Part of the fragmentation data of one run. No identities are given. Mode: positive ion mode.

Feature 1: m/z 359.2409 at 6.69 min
	130.0667,0.11
	132.0829,0.14
	144.0857,0.11
	145.0891,0.03
	146.0628,0.37
	147.0632,0.05
	159.0956,0.43
	170.0609,0.08
	188.0741,1.00
	189.0758,0.12
	205.0993,0.05

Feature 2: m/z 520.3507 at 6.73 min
	184.0779,1.00
	185.0818,0.07
	337.2815,0.13

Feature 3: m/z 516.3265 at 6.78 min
	104.1074,0.19
	125.0039,0.05
	184.0771,1.00
	276.2389,0.17
	277.2254,0.09
	294.2498,0.34
	295.2563,0.11
	296.2367,0.05
	318.2518,0.05
	336.2668,0.10
	354.2705,0.09
	396.2821,0.07
	456.2991,0.14
	502.3287,0.05

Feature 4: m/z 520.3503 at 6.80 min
	86.0988,0.04
	104.1094,0.21
	125.0030,0.05
	184.0769,1.00
	185.0799,0.07
	258.1150,0.04
	337.2784,0.03
	502.3404,0.04
	520.3506,0.23

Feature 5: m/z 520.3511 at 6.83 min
	86.0977,0.03
	104.1089,0.23
	125.0031,0.07
	184.0768,1.00
	185.0777,0.05
	337.2787,0.05
	502.3441,0.05
	520.3538,0.21

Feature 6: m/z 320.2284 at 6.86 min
	103.0563,0.04
	120.0829,1.00
	121.0853,0.10
	166.0894,0.27

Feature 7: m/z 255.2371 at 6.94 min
	69.0724,0.49
	81.0722,0.47
	83.0873,0.78
	93.0722,0.68
	95.0881,0.62
	97.0670,0.40
	97.1036,0.60
	107.0888,1.00
	109.1033,0.40
	111.0819,0.37
	121.1035,0.95
	135.1187,0.99
	149.1347,0.82
	163.1515,0.39

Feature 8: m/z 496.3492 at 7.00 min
	104.1093,0.19
	125.0017,0.07
	184.0763,1.00
	185.0818,0.07
	313.2782,0.04
	478.3429,0.04
	496.3492,0.22

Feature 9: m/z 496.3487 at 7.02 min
	86.0979,0.05
	104.1095,0.16
	125.0030,0.05
	184.0771,1.00
	185.0764,0.06
	313.2778,0.04
	325.2800,0.15
	496.3483,0.16

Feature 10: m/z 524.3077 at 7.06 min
	88.0431,0.06
	98.9867,0.05
	125.0035,0.05
	135.1171,0.05
	155.0132,0.11
	173.0238,0.10
	184.0764,0.88
	265.2557,0.06
	329.2053,0.04
	339.2963,1.00
	340.2987,0.27
	341.2964,0.05
	345.2040,0.04
	352.2906,0.12

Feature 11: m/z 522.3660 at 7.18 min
	86.0986,0.05
	104.1096,0.21
	125.0004,0.04
	184.0769,1.00
	185.0799,0.05
	258.1145,0.03
	339.2968,0.05
	504.3541,0.03
	522.3666,0.21

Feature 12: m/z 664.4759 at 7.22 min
	89.0620,0.34
	121.0674,0.15
	133.0884,0.84
	147.0827,0.15
	165.0929,0.30
	177.1157,0.30
	233.1946,0.64
	277.2203,1.00
	278.2263,0.24
	321.2477,0.16
	535.3205,0.16
	647.4493,0.46
	648.4524,0.16
	664.4757,0.53

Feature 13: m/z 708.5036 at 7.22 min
	89.0616,0.29
	121.0671,0.20
	133.0882,0.83
	147.0849,0.21
	165.0935,0.28
	177.1161,0.54
	233.1957,0.74
	234.1972,0.15
	277.2204,1.00
	278.2230,0.21
	321.2505,0.16
	691.4752,0.41
	692.4790,0.15
	708.5010,0.71

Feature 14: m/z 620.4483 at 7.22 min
	89.0618,0.06
	133.0880,0.19
	165.0941,0.07
	177.1156,0.07
	233.1947,0.17
	277.2217,0.19
	321.2462,1.00
	322.2487,0.19
	476.0032,0.07
	477.9984,0.12
	540.0156,0.29
	558.0248,0.09
	603.4217,0.08
	620.4475,0.06

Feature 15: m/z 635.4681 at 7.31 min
	335.1964,0.32
	336.1991,0.12
	337.1118,0.09
	337.2113,0.19
	338.2122,0.06
	341.2122,0.55
	342.2170,0.08
	351.1662,0.13
	353.2065,1.00
	354.2108,0.28
	355.2213,0.47
	356.2258,0.09
	359.2240,0.10
	373.2345,0.05

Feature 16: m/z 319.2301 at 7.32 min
	319.2324,1.00

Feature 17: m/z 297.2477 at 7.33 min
	81.0721,0.58
	93.0718,0.50
	95.0873,0.95
	105.0720,0.38
	107.0875,0.73
	109.1036,1.00
	119.0876,0.45
	121.1038,0.82
	123.1188,0.33
	133.1031,0.59
	135.1193,0.74
	147.1197,0.60
	161.1355,0.36
	189.1676,0.34

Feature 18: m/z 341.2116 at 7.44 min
	257.1440,0.07
	275.1580,0.21
	276.1599,0.04
	293.1673,0.09
	294.1744,0.02
	341.2122,1.00

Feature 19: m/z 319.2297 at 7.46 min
	99.0832,0.02
	147.1189,0.03
	148.1202,0.02
	189.0844,0.03
	207.0958,0.02
	239.0967,0.03
	239.1366,0.03
	240.0983,0.02
	257.1093,0.04
	257.1439,0.05
	275.1566,0.24
	276.1619,0.03
	293.1689,0.10
	319.2295,1.00

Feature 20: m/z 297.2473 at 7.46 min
	81.0714,0.13
	93.0725,0.11
	95.0866,0.19
	99.0825,0.18
	105.0713,0.19
	107.0873,0.12
	109.1033,0.11
	119.0875,0.24
	121.1023,0.14
	131.0876,0.11
	145.1032,0.12
	147.1192,1.00
	148.1222,0.11
	165.1296,0.12

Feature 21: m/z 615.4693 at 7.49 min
	319.1810,0.05
	319.2307,1.00
	320.2325,0.13
	321.2448,0.07
	353.2046,0.05

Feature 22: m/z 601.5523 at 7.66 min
	135.1189,0.08
	139.1138,0.10
	149.1349,0.10
	153.1300,0.11
	163.1510,0.08
	167.1457,0.09
	181.1617,0.09
	195.1777,0.08
	247.2461,0.39
	248.2495,0.08
	265.2570,0.71
	266.2605,0.14
	283.2680,1.00
	284.2717,0.21

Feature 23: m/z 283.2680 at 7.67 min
	69.0720,0.34
	81.0718,0.39
	83.0876,0.60
	93.0716,0.61
	95.0877,0.66
	97.0667,0.50
	97.1030,0.59
	107.0875,0.77
	109.1030,0.42
	121.1031,0.88
	135.1190,1.00
	139.1138,0.40
	149.1351,0.73
	163.1509,0.39

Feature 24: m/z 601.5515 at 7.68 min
	135.1190,0.09
	139.1139,0.11
	149.1349,0.11
	153.1301,0.12
	163.1507,0.09
	167.1458,0.10
	181.1616,0.09
	195.1776,0.08
	247.2464,0.42
	248.2497,0.08
	265.2573,0.75
	266.2607,0.15
	283.2682,1.00
	284.2719,0.20

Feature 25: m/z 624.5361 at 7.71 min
	323.2613,1.00
	324.2646,0.18
	325.2411,0.11
	540.0145,0.06
	622.0396,0.60

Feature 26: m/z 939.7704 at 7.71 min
	339.2272,0.06
	345.2439,0.04
	357.2369,0.32
	358.2408,0.06
	375.2485,0.16
	376.2517,0.04
	637.4841,0.06
	639.4987,1.00
	640.5015,0.38
	641.4838,0.17
	642.4825,0.05

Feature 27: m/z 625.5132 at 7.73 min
	321.2458,0.17
	322.2471,0.09
	323.2609,0.80
	324.2640,0.15
	325.2404,0.20
	477.9967,0.05
	540.0146,0.12
	558.0256,0.04
	622.0392,1.00
	623.0424,0.26

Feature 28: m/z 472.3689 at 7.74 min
	303.1880,0.70
	321.2120,0.16
	339.2253,1.00
	340.2318,0.27
	355.2238,0.29
	357.2395,0.85
	359.2157,0.14
	373.2321,0.51

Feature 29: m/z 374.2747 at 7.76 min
	120.0824,1.00
	121.0863,0.05
	149.0627,0.04
	166.0877,0.31

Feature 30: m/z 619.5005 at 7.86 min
	321.2454,1.00
	322.2491,0.21
	477.9983,0.03
	540.0157,0.07
	558.0250,0.03

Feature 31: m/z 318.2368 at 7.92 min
	79.0550,0.29
	81.0711,0.42
	85.1028,0.23
	95.0880,0.79
	119.0869,0.21
	137.1289,0.29
	147.1209,0.25
	155.1467,1.00
	173.0534,0.28
	175.1508,0.26
	183.1781,0.25
	221.1111,0.26
	245.1424,0.21
	263.2404,0.26

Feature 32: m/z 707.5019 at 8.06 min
	706.4870,0.06
	707.5024,1.00

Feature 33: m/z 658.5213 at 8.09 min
	133.0860,0.14
	177.1154,0.06
	339.2543,1.00
	340.2593,0.34
	459.2883,0.09

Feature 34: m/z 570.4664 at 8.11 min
	89.0613,0.70
	133.0871,1.00
	177.1158,0.75
	341.1780,0.33
	371.2272,0.87
	372.2258,0.34

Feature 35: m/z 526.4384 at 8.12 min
	89.0619,0.50
	133.0872,1.00
	177.1151,0.45
	178.1174,0.10
	283.1770,0.09
	327.2035,0.36

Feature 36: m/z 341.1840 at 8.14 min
	183.0407,0.03
	184.0405,0.05
	189.0454,0.07
	201.0481,0.05
	202.0512,0.03
	229.0775,0.03
	241.0792,0.07
	251.0970,0.06
	341.1850,1.00

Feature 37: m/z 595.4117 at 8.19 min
	317.1828,0.73
	318.1866,0.14
	335.1935,1.00
	336.1969,0.18

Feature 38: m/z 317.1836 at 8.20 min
	97.9656,0.05
	110.9760,0.12
	128.9886,0.07
	146.9980,0.09
	165.0091,0.08
	179.0263,0.04
	189.0471,0.04
	227.0973,0.04
	245.1103,0.04
	257.1071,0.05
	266.1226,0.04
	279.1317,0.06
	284.1328,0.08
	317.1830,1.00

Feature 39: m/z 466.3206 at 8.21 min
	264.2732,0.05
	265.2574,0.03
	282.2832,0.06
	306.2831,0.02
	324.2950,0.05
	346.2750,0.05
	384.3153,0.03
	406.2985,0.73
	407.3022,0.18
	408.3048,0.02
	463.3107,0.03
	466.3204,1.00

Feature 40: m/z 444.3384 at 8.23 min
	136.0776,0.08
	165.0556,0.05
	182.0835,0.05
	264.2718,1.00
	265.2587,0.38
	266.2612,0.09
	282.2828,0.75
	283.2852,0.15
	300.2966,0.04
	306.2826,0.14
	324.2946,0.27
	325.2963,0.08
	342.3048,0.13
	384.3167,0.17

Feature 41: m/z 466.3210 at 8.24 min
	264.2737,0.10
	265.2556,0.14
	266.2600,0.05
	282.2823,0.05
	324.2990,0.03
	342.3055,0.04
	384.3036,0.03
	388.2895,0.03
	406.2999,0.69
	407.3018,0.19
	408.3111,0.04
	463.3121,0.03
	464.3146,0.03
	466.3204,1.00

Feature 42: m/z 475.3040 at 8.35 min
	147.1184,0.04
	149.0143,0.06
	251.0490,1.00
	252.0534,0.15
	307.1119,0.95
	308.1145,0.19
	331.2175,0.04
	363.1762,0.77
	364.1786,0.30
	365.1888,0.03
	419.2379,0.06
	420.2436,0.05

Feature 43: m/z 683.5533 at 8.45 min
	350.2629,0.14
	350.7628,0.05
	353.2711,1.00
	354.2749,0.23

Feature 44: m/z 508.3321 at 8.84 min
	264.2715,0.42
	265.2596,0.14
	282.2858,0.05
	306.2845,0.14
	307.2849,0.04
	366.3067,0.06
	388.2934,0.25
	389.2871,0.06
	426.3268,0.16
	427.3263,0.04
	448.3076,1.00
	449.3120,0.34
	450.3153,0.08
	508.3307,0.97

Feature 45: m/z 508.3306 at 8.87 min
	264.2716,0.42
	265.2689,0.12
	282.2826,0.05
	306.2826,0.15
	307.2857,0.05
	324.2933,0.08
	366.3040,0.05
	388.2867,0.19
	389.2894,0.05
	426.3278,0.12
	448.3088,1.00
	449.3121,0.30
	450.3145,0.04
	508.3301,0.81

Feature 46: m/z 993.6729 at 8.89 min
	448.3091,0.19
	449.3120,0.04
	508.3301,1.00
	509.3339,0.30
	510.3401,0.05

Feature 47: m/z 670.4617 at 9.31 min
	622.0345,0.07
	667.3987,0.06
	670.4647,1.00

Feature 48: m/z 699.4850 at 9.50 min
	699.4031,0.04
	699.4825,1.00
	699.9844,0.80

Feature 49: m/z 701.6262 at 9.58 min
	105.0721,0.06
	131.0835,0.04
	355.3015,0.07
	384.3299,1.00
	385.3325,0.21
	401.3560,0.40
	402.3573,0.13
	665.6063,0.30
	666.6091,0.16
	667.6111,0.06
	698.4692,0.13
	698.9719,0.09
	699.4800,0.36
	699.9861,0.28

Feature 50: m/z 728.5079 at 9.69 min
	447.2911,0.03
	728.5040,1.00

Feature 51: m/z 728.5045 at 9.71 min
	117.0920,0.06
	175.1291,0.03
	215.1431,0.03
	389.2597,0.03
	447.3017,0.03
	728.5050,1.00

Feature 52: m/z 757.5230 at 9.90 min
	117.0916,0.03
	389.2564,0.03
	505.3374,0.04
	506.3456,0.02
	755.4687,0.02
	757.5228,1.00

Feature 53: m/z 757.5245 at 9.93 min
	184.0772,0.02
	184.8955,0.02
	186.1268,0.02
	313.1994,0.02
	371.2460,0.02
	389.2528,0.04
	447.2976,0.02
	448.3021,0.02
	505.3405,0.02
	621.4363,0.02
	755.4605,0.05
	757.5226,1.00

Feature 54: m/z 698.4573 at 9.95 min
	87.0448,0.05
	675.4529,0.11
	675.9601,0.05
	698.4580,1.00

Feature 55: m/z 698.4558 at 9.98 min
	675.4564,0.08
	698.4570,1.00

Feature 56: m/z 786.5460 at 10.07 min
	175.1347,0.04
	184.0716,0.05
	505.3351,0.03
	786.5452,1.00

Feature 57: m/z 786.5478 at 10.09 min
	117.0925,0.02
	157.1111,0.02
	175.1315,0.02
	184.0748,0.04
	331.2131,0.02
	447.2933,0.03
	505.3380,0.03
	563.3800,0.03
	621.4462,0.02
	679.4635,0.03
	786.5458,1.00

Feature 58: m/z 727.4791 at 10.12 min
	203.1302,0.05
	417.2542,0.04
	591.3786,0.04
	704.9811,0.04
	727.4791,1.00

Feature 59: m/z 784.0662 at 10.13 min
	81.0316,0.37
	157.1013,0.56
	175.1328,0.74
	184.0738,0.50
	331.2141,0.44
	389.2582,0.61
	447.2950,1.00
	505.3372,0.42
	563.3756,0.53
	737.4998,0.45

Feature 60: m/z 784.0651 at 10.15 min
	157.1049,0.41
	184.0701,0.81
	215.1590,0.40
	233.1771,0.65
	447.3011,1.00
	563.3816,0.54
	621.4214,0.86
	738.5130,0.50

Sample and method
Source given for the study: food metagenome
Acquired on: maXis
Extract: ethanol
Method: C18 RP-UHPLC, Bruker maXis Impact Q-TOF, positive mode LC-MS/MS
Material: food and beverage
Dataset: Global Foodomics dataset 3500
